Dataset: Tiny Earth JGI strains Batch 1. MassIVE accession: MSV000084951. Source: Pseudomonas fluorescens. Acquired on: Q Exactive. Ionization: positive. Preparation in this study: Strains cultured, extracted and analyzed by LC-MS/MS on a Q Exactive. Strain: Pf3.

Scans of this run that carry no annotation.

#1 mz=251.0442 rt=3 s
[246.165=5 177.008=50 158.997=10 116.987=47 110.072=28 98.976=100 59.050=5 54.034=4]

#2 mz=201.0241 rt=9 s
[187.009=94 168.998=21 164.953=3 158.977=3 144.998=100 130.982=8]

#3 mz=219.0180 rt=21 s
[195.018=2 177.034=13 177.008=19 159.024=3 141.001=5 134.997=22 116.986=65 98.976=100]

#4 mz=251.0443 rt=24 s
[198.164=4 195.018=6 191.023=5 178.134=10 177.008=51 166.062=5 134.997=19 116.986=41 112.907=4 110.072=7 98.976=100 96.112=3 85.986=3 72.984=4]

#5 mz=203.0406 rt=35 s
[189.006=3 184.960=7 179.041=33 166.950=14 161.040=6 161.030=43 160.960=12 146.995=3 142.950=8 137.030=20 124.939=4 119.020=100 101.009=26]

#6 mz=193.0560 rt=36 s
[179.041=63 175.046=4 161.030=89 150.969=3 143.019=4 137.030=18 133.035=8 132.959=3 119.019=100 101.009=30]

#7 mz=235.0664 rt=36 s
[221.051=6 203.041=5 179.107=3 179.041=65 175.045=4 161.030=100 150.969=2 143.019=5 137.030=8 132.959=2 119.019=60 110.072=2 101.009=20 57.071=2]

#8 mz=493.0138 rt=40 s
[329.008=26 268.999=5 247.005=77 186.996=21 104.993=100]

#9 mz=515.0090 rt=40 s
[268.999=82 186.996=100 104.993=97]

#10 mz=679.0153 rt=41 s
[433.006=13 351.003=6 268.999=100 186.996=84 104.993=58]

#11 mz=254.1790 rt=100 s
[237.135=6 195.113=100 194.129=12 167.118=6 125.071=3 70.066=2]

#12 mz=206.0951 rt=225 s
[191.972=6 189.075=100 188.071=3 171.064=4 160.095=6 150.969=6 147.064=52 146.060=13 145.085=10 133.084=3 132.959=11 119.069=4 118.066=2]

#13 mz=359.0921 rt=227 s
[359.092=35 335.092=51 317.082=100 299.071=9 296.119=3 288.014=2 286.135=2 142.875=2 129.103=3 116.987=3 115.087=4 110.967=2 110.072=2 105.870=2 98.976=12 84.082=4 70.066=14]

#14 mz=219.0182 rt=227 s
[205.013=4 202.087=2 201.066=5 177.035=8 177.008=16 175.124=2 175.087=3 173.072=15 155.082=2 146.060=34 141.001=5 134.997=19 131.061=2 116.987=56 98.976=100 95.050=4]

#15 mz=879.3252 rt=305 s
[868.323=3 698.000=2 673.292=2 650.994=2 559.189=10 377.102=20 359.092=100 335.092=15 330.156=2 317.082=60 299.070=5 255.103=2 201.169=2 175.154=2 167.803=3 93.958=2]

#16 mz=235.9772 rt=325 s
[235.977=25 212.985=40 211.978=7 194.975=100 130.050=3 120.082=3 86.097=3 84.045=5 70.066=8]

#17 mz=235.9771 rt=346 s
[235.977=20 212.985=36 211.977=5 194.975=100 176.964=2 130.050=3 120.081=2 84.081=2 84.045=4 70.066=10]

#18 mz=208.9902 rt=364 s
[195.018=8 194.973=4 181.029=5 177.008=29 163.019=7 158.997=4 134.997=22 116.986=58 98.976=100]

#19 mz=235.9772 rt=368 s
[235.977=19 212.985=34 211.977=6 194.975=100 84.045=2 70.066=5]

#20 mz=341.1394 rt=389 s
[327.124=83 309.112=16 303.124=2 285.113=8 281.118=2 183.150=4 134.997=10 129.103=6 116.986=41 98.976=100 86.097=8 84.082=2 72.082=5 70.066=30]

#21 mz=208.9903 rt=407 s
[195.018=9 194.974=7 181.134=6 181.098=2 181.029=7 177.034=3 177.008=36 163.019=10 158.997=4 153.139=7 152.970=3 134.997=25 116.986=67 113.072=3 98.976=100 70.066=3]

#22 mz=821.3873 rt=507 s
[698.389=10 599.319=13 527.284=100 500.272=20 430.230=12 392.165=8 391.234=8 377.218=8 349.223=4 328.166=11 323.172=11 296.161=5 278.151=30 267.117=4 226.119=15 203.118=4 195.113=5 115.087=4 101.072=5 86.097=17 84.045=4 70.066=92]

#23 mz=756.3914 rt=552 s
[756.392=100 688.506=2 657.323=27 640.134=2 639.311=2 613.299=7 611.320=5 595.324=12 556.275=16 469.726=2 459.223=3 435.225=2 336.153=6 316.165=2 292.128=2 231.074=1 230.091=2 229.155=2 212.104=3 179.168=2 86.097=2 70.066=18]

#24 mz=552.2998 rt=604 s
[342.240=3 324.229=6 306.218=4 229.155=80 211.145=38 183.150=38 126.055=3 98.061=3 86.097=32 70.066=100]

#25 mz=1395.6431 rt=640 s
[1395.644=100 1377.636=2 1282.556=2 1185.638=1 1179.569=26 1161.560=2 1066.488=5 910.953=2 843.314=11 771.333=2 627.240=9 612.855=2 575.315=12 555.256=9 537.244=3 525.719=2 525.247=2 484.219=5 462.233=10 437.981=1 365.181=2 139.905=1]

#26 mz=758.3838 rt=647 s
[758.388=45 675.312=41 578.259=9 551.771=6 532.253=7 485.915=6 373.141=5 360.193=43 344.182=20 300.193=10 263.140=24 229.156=8 227.104=6 217.134=9 201.124=6 199.108=7 183.149=7 180.015=5 120.082=8 86.097=19 72.082=8 70.066=100]

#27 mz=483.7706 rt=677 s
[409.209=7 395.266=10 360.193=13 296.198=10 292.129=4 263.140=17 197.129=11 169.134=16 140.071=4 86.097=4 72.082=9 70.066=100]

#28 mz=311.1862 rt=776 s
[311.186=9 293.175=9 255.123=21 244.166=4 237.113=100 209.118=100 191.108=5 181.050=6 153.055=6 111.045=4 106.049=2 104.053=6 70.066=10 61.012=2 57.071=15 56.050=4]

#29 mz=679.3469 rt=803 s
[604.467=5 584.448=4 508.698=4 470.426=5 463.238=6 409.785=4 388.296=4 366.182=37 338.187=52 314.172=20 310.192=46 269.129=99 249.124=27 241.134=43 221.129=7 217.119=17 213.139=6 187.863=5 184.113=5 86.097=8 72.082=4 70.066=100]

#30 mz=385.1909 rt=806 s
[367.180=8 349.171=3 343.181=3 325.169=55 307.159=100 289.148=47]

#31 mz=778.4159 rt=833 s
[639.049=5 569.687=5 532.419=5 493.439=5 413.240=26 411.316=5 397.027=5 366.182=36 351.102=4 346.847=5 338.187=49 310.192=39 269.129=100 249.124=34 241.134=19 221.128=5 213.139=6 180.858=4 88.878=4 86.097=6 70.066=71 57.942=4]

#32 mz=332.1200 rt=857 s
[318.177=8 300.165=59 280.742=7 261.862=8 244.110=46 240.269=73 223.064=11 207.847=6 188.048=8 116.986=51 99.979=11 98.976=97 91.055=100 79.929=6 67.921=5 62.068=6 58.900=5 58.066=45 57.996=6]

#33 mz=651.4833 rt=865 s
[615.448=6 597.439=8 475.932=7 426.451=5 387.887=5 377.312=4 337.237=27 337.223=39 335.191=7 319.213=100 301.201=7 189.923=4 154.947=4 117.915=4 75.083=4 70.066=5]

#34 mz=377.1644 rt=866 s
[377.165=4 353.165=20 335.154=100 317.143=12]

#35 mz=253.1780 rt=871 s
[253.178=100 239.095=57 225.928=5 221.084=19 203.106=5 102.941=4 81.071=5 73.047=6 69.071=4 62.966=4 57.071=4 51.948=3]

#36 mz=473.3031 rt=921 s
[473.303=47 462.049=4 418.436=3 418.177=3 403.966=3 396.012=3 335.304=21 319.220=4 310.083=3 268.264=100 206.046=86 180.966=4 152.995=3 84.082=3 58.028=2]

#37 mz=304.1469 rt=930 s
[304.147=100 292.259=1 267.963=1 267.313=1 221.928=1 219.045=5 212.238=5 206.037=2 194.123=1 193.029=3 184.077=1 181.918=1 154.040=1 116.987=1 98.976=1 91.055=10 75.885=1 58.066=3]

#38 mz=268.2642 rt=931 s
[268.264=100 253.988=13 235.977=10 212.986=5 211.205=2 194.975=17 183.998=2 132.991=2 99.019=3 88.086=2 68.943=2 57.071=5]

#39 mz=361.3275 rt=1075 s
[361.328=100 338.298=16 269.303=67 268.301=23 259.035=16 205.935=14 136.935=16 111.937=14 103.031=20 91.055=96 68.037=17]

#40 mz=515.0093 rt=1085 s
[297.203=7 272.203=7 268.999=100 186.996=44 119.034=6 104.993=27 72.921=5 68.945=5 68.917=6 61.027=5]

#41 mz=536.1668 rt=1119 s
[503.110=7 415.038=12 359.029=12 344.977=17 299.062=100 283.030=7 281.052=11 239.096=9 225.043=2 223.064=6 167.056=26 149.045=18 91.058=13 73.048=14]

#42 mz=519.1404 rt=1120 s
[473.664=4 415.038=5 370.820=3 359.029=12 344.978=29 331.853=3 299.062=100 283.031=7 281.052=14 239.095=7 167.056=35 161.093=3 149.045=20 91.058=19 73.048=13]

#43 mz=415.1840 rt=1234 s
[405.163=94 387.152=100 378.147=4 369.141=16 351.129=8 274.976=10 256.965=3]

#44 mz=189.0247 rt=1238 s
[175.046=8 175.009=18 157.035=7 146.974=8 134.997=21 133.035=4 124.976=3 116.986=52 98.976=100 56.966=5]

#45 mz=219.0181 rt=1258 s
[205.013=100 190.997=28 189.017=6 187.002=7 175.002=26 172.979=20 168.949=14 154.969=20 141.001=18 132.959=5 122.943=4 116.987=25 105.045=4 98.976=25 95.050=23]

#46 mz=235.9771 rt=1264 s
[235.977=24 212.985=37 211.977=8 209.998=3 194.974=100 189.977=5 130.963=4]

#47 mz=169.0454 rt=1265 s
[169.045=2 155.030=100 154.965=4 144.998=2 137.019=19 136.990=3 136.954=5 127.035=2 122.974=2 122.942=5 113.020=2 104.964=7 70.066=5]

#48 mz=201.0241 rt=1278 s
[187.009=88 182.964=2 172.953=2 168.998=18 164.953=3 159.013=2 158.964=2 144.998=100 140.953=2 130.982=9 126.987=2]

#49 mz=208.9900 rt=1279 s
[195.018=6 181.134=3 181.098=2 181.029=12 177.034=3 177.008=22 176.985=5 163.019=19 158.997=4 158.974=2 153.139=2 153.034=3 152.969=3 135.024=4 134.997=19 131.002=3 116.986=54 98.976=100 70.066=2]

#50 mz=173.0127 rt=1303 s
[159.014=60 156.998=5 155.071=3 154.982=4 149.013=3 144.998=12 134.997=4 130.982=100 122.942=6 116.986=13 116.967=9 112.992=11 111.045=3 98.976=24 80.946=3]

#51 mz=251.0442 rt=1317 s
[223.156=25 178.901=14 178.135=17 177.008=100 166.062=17 152.897=14 116.986=33 113.982=12 110.072=93 98.976=85 86.097=19 58.919=16]

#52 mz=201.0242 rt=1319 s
[201.024=2 187.009=94 168.998=19 164.953=2 158.977=4 158.963=3 144.998=100 140.953=3 130.982=9 86.097=4]

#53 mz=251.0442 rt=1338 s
[229.242=9 223.156=10 218.853=9 191.023=10 178.134=10 177.008=40 166.062=13 161.003=9 131.895=9 122.947=9 116.986=38 110.072=53 98.976=100]

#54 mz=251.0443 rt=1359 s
[234.125=16 225.800=15 223.155=30 201.774=16 178.134=25 177.007=77 166.062=20 149.013=15 116.986=63 110.072=100 98.976=97 84.991=13 82.976=16 72.098=17 62.974=13 51.032=11]

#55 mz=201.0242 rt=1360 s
[187.009=100 182.964=2 168.998=20 164.953=3 158.964=2 144.998=92 130.982=8]
